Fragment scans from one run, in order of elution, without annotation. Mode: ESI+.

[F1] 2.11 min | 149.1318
92.0584 11
93.0051 13
105.0342 100
107.0372 16
107.0807 12
108.0789 11
109.0962 11
117.0914 33
129.0505 11
130.0077 14
131.1067 11
132.1096 13
134.9554 11
147.1181 14

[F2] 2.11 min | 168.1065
94.0338 6
103.0418 6
117.0910 30
121.0537 10
126.0907 5
129.0212 7
131.1062 42
132.0620 12
139.9790 5
141.0529 9
147.0313 9
148.0747 8
149.1176 100
150.1221 20

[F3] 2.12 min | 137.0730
94.0393 24
95.0488 21
107.0437 21
112.0531 28
121.0463 68
122.0358 100
129.0192 25
135.0432 21

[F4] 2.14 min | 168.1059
95.0488 9
117.0910 20
123.1175 9
126.0304 15
131.1058 34
132.0607 9
134.0768 9
137.0656 10
138.0473 8
139.0490 10
147.0397 11
149.1174 100
150.1212 14
166.1075 9

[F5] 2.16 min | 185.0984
95.0110 7
99.0424 8
109.0292 9
110.0349 7
123.0459 7
125.0578 20
126.0638 7
139.0363 8
141.9567 7
153.0553 100
154.0619 41
155.0641 7
165.0902 8
170.0613 8

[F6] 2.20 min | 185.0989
97.9682 10
108.0540 11
109.0650 15
110.0363 17
123.0788 16
125.0591 26
139.0357 13
141.9569 24
143.9614 12
153.0548 100
154.0612 40
156.0708 17
170.0577 23
183.1008 34

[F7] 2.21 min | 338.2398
96.0906 29
110.0712 100
115.0889 26
138.0239 28
163.0744 29
211.0177 26
238.0832 29
249.0865 27
253.0214 29
266.0478 26
292.2110 35
294.0559 26
311.0633 28
336.1208 28

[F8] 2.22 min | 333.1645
105.0346 21
118.0652 10
122.0371 16
123.0435 18
137.0599 84
138.0634 15
146.0585 15
149.0586 77
151.0388 15
167.0692 100
188.0710 36
205.0955 19
271.0989 20
303.1210 21

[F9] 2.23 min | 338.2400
96.9384 40
109.9931 40
110.0691 100
117.0532 38
132.0767 37
138.0964 38
143.1157 37
145.0777 37
258.9479 37
292.2064 68
297.0724 37
319.1338 43
320.8851 43
336.2120 43

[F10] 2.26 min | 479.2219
133.0491 18
153.0555 18
178.0632 15
182.0569 15
185.0808 58
194.0574 31
197.0803 17
209.0808 100
227.0921 79
251.0902 29
281.1013 82
299.1118 21
311.1123 40
317.1221 17

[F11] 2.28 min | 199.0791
95.0465 8
97.0274 8
123.0435 24
125.0245 9
127.1107 8
140.0465 100
141.0500 11
155.0698 53
156.0712 8
163.0714 10
181.0494 11
181.0872 22
182.0542 10
183.0608 9

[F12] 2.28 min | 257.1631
94.0433 85
125.0968 44
131.1073 44
132.1018 41
133.0651 100
137.0619 66
155.1099 42
169.0816 39
179.0876 54
182.0936 42
185.0990 51
193.1278 53
199.1184 41
205.9477 39

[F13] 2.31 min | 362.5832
129.1010 22
136.1057 14
143.1192 56
163.0738 100
164.0804 25
171.1127 34
213.1606 17
214.1613 13
223.1268 13
229.1162 21
272.8690 13
275.1584 12
300.0631 12
305.1547 19

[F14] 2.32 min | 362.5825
105.0336 53
129.1032 24
143.1160 20
159.0797 20
163.0749 100
164.0775 37
171.1104 31
197.1635 16
257.0985 18
305.1572 34
346.1941 21
354.8415 18
356.1836 18
360.7198 18

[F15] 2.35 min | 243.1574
132.1023 68
133.1042 10
149.0948 9
151.0703 7
153.0908 15
165.0952 7
169.1222 12
195.1167 7
197.1274 100
198.1316 16
211.1310 24
222.0855 7
236.0990 7
241.1405 27

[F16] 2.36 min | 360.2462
105.0341 20
114.0587 11
120.0842 8
158.1166 14
163.0752 100
164.0792 13
227.1723 11
229.1169 16
296.1905 9
299.1950 9
303.1405 8
325.1265 11
342.2027 29
343.2061 15

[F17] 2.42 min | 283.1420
105.0697 33
125.0923 35
126.0995 35
153.1302 41
188.0769 35
203.9806 35
209.0696 35
209.1213 36
230.1218 35
238.1076 35
245.1387 38
247.1352 38
265.1446 100
281.1357 87

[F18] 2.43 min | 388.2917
133.0856 41
134.0893 5
177.1120 39
221.1369 10
283.1719 7
327.2005 10
371.2275 100
372.2313 22

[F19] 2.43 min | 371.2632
129.1023 11
133.0854 100
142.8185 12
155.0306 9
163.0769 10
177.1109 46
181.0487 8
183.0823 10
221.1375 14
263.1401 9
293.1597 9
333.6755 10
364.8478 10
369.1385 10

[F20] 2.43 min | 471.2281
110.0740 45
136.0083 53
140.0471 90
153.0982 55
155.0713 90
187.1129 49
204.0942 53
209.0832 76
243.0816 100
281.1253 49
331.0619 49
468.1857 65
468.6801 53
469.2112 61

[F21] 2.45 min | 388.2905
110.0723 12
133.0854 36
134.0844 17
149.0609 10
163.0718 11
177.1122 47
221.1390 13
222.1448 13
260.1076 16
371.1641 12
371.2251 100
372.2325 17
373.2322 17
374.1849 12

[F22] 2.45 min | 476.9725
129.0991 31
134.0437 29
143.1186 76
171.1130 100
172.1109 32
186.1227 33
228.1343 37
252.9453 19
281.0952 21
324.3598 20
382.2122 19
416.2557 21
470.9227 29
474.7088 22

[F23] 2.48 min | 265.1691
105.0684 43
111.0425 73
145.0987 48
149.0958 53
155.1073 44
158.0747 51
159.0829 50
175.0753 48
189.0887 56
190.0947 44
193.0862 100
201.1309 54
247.1312 78
251.0888 65

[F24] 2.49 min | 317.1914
95.0614 10
105.0322 46
106.0392 13
110.0702 9
116.0723 14
147.0888 12
149.0588 100
150.0618 15
157.1313 15
164.0457 12
174.1013 25
181.0506 13
186.0672 9
221.0823 9

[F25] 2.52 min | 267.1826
114.0672 22
125.0566 24
145.1038 24
149.0948 39
169.0880 39
179.0689 26
179.1088 24
182.1048 30
207.0974 28
209.1163 24
234.0656 24
241.1148 25
265.1129 34
265.1384 100

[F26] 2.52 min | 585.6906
129.1016 76
203.0671 78
253.0895 74
265.1388 74
268.1565 89
272.0910 59
297.1596 80
325.1589 89
325.2018 83
337.1039 59
435.8847 70
480.1790 59
579.9735 70
583.1948 100

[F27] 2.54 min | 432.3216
133.0860 30
177.1111 26
221.1368 12
265.1657 6
283.1771 5
327.2014 5
371.2300 7
415.2532 100
416.2571 21

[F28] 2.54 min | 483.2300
137.0592 78
194.0711 29
195.1195 19
201.1225 18
221.0555 28
222.0658 19
247.1321 21
297.1126 20
315.1230 100
338.1053 26
341.1405 26
451.1776 23
452.1445 18
471.8712 21

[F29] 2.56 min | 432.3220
133.0854 28
175.0935 6
177.1123 19
178.1183 8
214.0787 6
265.1647 9
277.1181 9
327.1955 6
371.2276 8
415.2541 100
416.2571 34
417.2603 6
429.2101 8
430.2079 6

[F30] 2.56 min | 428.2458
104.1065 82
133.0808 33
159.0571 33
169.1087 42
184.0718 74
219.1511 50
222.1063 47
226.1026 100
227.1048 34
244.1125 37
318.1766 39
410.1949 42
412.2374 34
415.2560 58

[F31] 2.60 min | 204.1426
102.0548 8
130.0077 9
132.0446 8
132.1003 12
141.0962 8
143.1068 24
158.1171 100
159.1211 12
161.0868 9
163.9388 8
168.1096 7
186.1117 8
187.1220 8
202.1777 19

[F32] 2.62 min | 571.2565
129.1001 11
138.0309 12
140.0423 10
153.0553 11
161.0595 10
167.0723 10
181.0492 100
182.0537 25
199.0607 17
229.1039 12
235.1023 10
253.1081 12
337.1259 15
343.1001 40

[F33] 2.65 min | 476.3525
133.0851 21
177.1114 22
221.1394 7
265.1645 6
415.2540 5
459.2797 100
460.2830 22
461.2819 7

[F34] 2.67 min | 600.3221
129.0721 4
157.0619 6
167.0698 5
171.0766 4
187.0758 11
189.0907 4
204.0808 7
249.1118 100
250.1147 14
251.1234 5
267.1234 58
268.1258 7
269.1316 5
443.2314 5

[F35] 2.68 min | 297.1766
105.0326 21
107.0485 22
131.0481 12
162.0997 12
177.0906 13
199.0724 16
211.0747 100
212.0771 12
218.0730 19
225.0880 55
237.0924 28
267.0833 19
279.1348 76
295.1474 18

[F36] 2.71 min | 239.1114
80.0898 44
105.0337 56
115.0526 47
131.0480 39
133.1122 39
141.0702 56
159.0772 43
163.0737 69
189.0899 51
209.0725 39
219.0964 100
223.1311 63
237.1072 59
237.1481 53

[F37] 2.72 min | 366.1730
91.0519 48
120.0842 50
146.9733 48
150.1358 54
166.0887 56
173.1262 100
181.0540 56
211.9979 58
221.9701 50
253.1246 56
277.1324 54
291.0935 50
299.0908 50
351.1544 54

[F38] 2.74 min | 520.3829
131.0708 5
133.0864 20
134.0916 4
177.1123 20
178.1154 4
221.1392 4
309.1893 7
459.2757 7
498.4923 5
503.3068 100
504.3077 25

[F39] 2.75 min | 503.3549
133.0856 100
134.0859 20
163.0744 12
177.1128 65
178.1154 19
193.0504 13
221.1353 38
222.0264 13
222.1479 14
261.1110 16
265.1653 14
283.0556 12
309.1934 28
324.2239 12

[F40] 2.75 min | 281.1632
100.9491 55
152.0692 62
185.0786 93
195.1113 59
221.1250 64
224.1005 62
225.1124 88
233.1177 59
234.1115 57
238.1997 62
245.1193 67
247.2666 67
257.0699 57
279.1191 100

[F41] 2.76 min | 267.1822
155.8611 27
173.1272 21
186.0916 21
188.1096 22
208.1420 27
215.1127 23
235.1286 22
247.1409 27
249.0409 33
249.1711 23
251.0011 23
251.1240 27
265.1022 100
265.1419 84

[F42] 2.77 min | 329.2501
105.0317 24
125.0983 8
149.0587 100
151.1095 8
156.0845 7
219.1042 8
237.0953 7
240.0567 8
276.0642 7
277.1357 10
293.1859 7
319.0887 8
327.0851 8
327.2134 18

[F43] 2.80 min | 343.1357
97.0279 8
105.0333 16
138.0324 7
140.0460 7
153.0551 5
163.0743 33
181.0492 100
182.0514 8
185.1641 15
186.1670 6
199.0605 8
213.1581 8
325.0908 17
341.1961 5

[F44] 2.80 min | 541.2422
153.0524 17
157.1047 19
181.0497 100
182.0517 25
199.0609 32
253.1178 23
265.1027 21
289.1085 18
307.1176 28
331.1534 74
332.1538 19
337.1061 23
343.1010 24
344.1038 20

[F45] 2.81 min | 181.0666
95.0526 24
99.0443 30
108.0200 63
121.0995 26
123.0074 51
137.0223 47
138.0313 33
141.0536 24
147.9511 27
151.0439 28
151.0654 27
153.0550 100
157.0224 25
165.0634 31

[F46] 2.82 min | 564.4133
133.0854 12
177.1110 21
221.1379 7
265.1684 8
266.1664 5
309.1914 8
337.1013 10
353.2187 5
365.1283 6
415.2526 6
503.3062 8
547.3331 100
548.3367 30
549.3383 9

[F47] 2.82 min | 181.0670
95.0739 23
103.0556 23
110.0347 22
121.0995 24
134.1112 22
137.0235 22
139.0090 22
143.0918 22
153.0538 100
154.0564 45
160.9939 35
162.0577 25
163.1175 26
171.0679 62

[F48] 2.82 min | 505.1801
151.1095 29
163.0794 45
190.9509 30
209.1547 42
225.2495 30
241.1702 35
247.1049 40
249.0675 45
265.1001 36
265.1375 100
420.1063 30
432.1072 56
491.7104 32
502.1195 31

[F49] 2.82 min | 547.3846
133.0849 100
149.0617 11
153.0539 10
175.0988 12
177.1121 65
221.1387 26
265.1651 22
283.1510 10
284.1418 11
353.2188 13
364.1583 18
365.1339 11
397.2387 11
460.2921 11

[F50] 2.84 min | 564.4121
133.0866 29
177.1133 15
178.1124 10
221.1375 15
250.1116 8
265.1437 12
265.1646 22
309.1880 16
337.1005 14
339.1043 9
353.2149 10
547.3318 100
548.3348 42
549.3354 26

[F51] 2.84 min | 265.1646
103.0546 11
115.0550 25
116.0641 21
128.0628 25
141.0702 16
187.0753 20
189.0913 20
191.1049 12
228.1308 14
231.1033 15
245.1372 12
249.1129 100
250.1167 21
250.1482 16

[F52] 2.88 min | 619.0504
124.0493 55
186.1210 53
215.1012 60
281.1088 51
281.1955 83
296.1668 51
379.1904 55
428.2886 57
455.2928 72
514.9645 87
567.8752 57
600.6886 55
615.3472 72
616.3149 100

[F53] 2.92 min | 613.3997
123.0802 66
181.0508 100
186.0753 66
195.0751 74
205.0213 68
205.1409 68
261.1441 84
267.1491 89
268.1520 71
458.1682 68
531.2020 92
534.2354 68
553.8242 68
604.7007 71

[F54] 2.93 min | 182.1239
107.0703 13
113.0268 5
163.1328 100
164.1346 12

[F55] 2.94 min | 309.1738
121.0371 87
152.1108 90
164.1382 83
212.1687 73
218.0917 90
219.0836 77
221.0556 80
223.0615 77
230.1369 73
271.2719 83
275.1567 73
279.1718 80
284.0969 100
307.1990 93

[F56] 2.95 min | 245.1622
97.1017 6
125.0958 73
126.0966 6
135.0804 7
143.1072 8
153.0905 10
154.0944 6
171.1010 100
172.1059 14
189.1111 43
201.0765 7
219.0875 6
227.1264 52
228.1324 10

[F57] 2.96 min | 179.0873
107.0488 18
107.0700 61
118.0407 13
119.0518 23
123.0430 10
133.0646 12
145.0152 12
146.0342 12
147.0443 100
148.0471 10
161.0606 53
163.1322 71
164.0463 13
164.1343 10

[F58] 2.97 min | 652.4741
131.0710 8
133.0854 17
134.0905 7
177.1091 19
221.1398 10
265.1608 8
285.1322 12
309.1888 9
337.1034 31
393.1895 15
441.2701 7
635.3850 100
636.3879 38
637.3836 8

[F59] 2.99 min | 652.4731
109.0629 11
177.1116 15
265.1662 18
337.1046 100
338.1081 26
339.1150 13
369.1865 13
371.2245 15
395.2310 14
397.2574 14
441.1814 12
613.7261 10
635.3845 90
636.3865 24

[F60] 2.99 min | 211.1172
91.0530 12
119.0480 14
121.0632 37
131.0486 12
134.0355 17
145.0283 17
149.0582 58
163.0767 13
167.0638 13
177.0535 100
178.0576 18
191.0697 43
192.0714 14
209.0811 99

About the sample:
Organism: Homo sapiens
Acquired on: maXis
Run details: material: skin swab
Project: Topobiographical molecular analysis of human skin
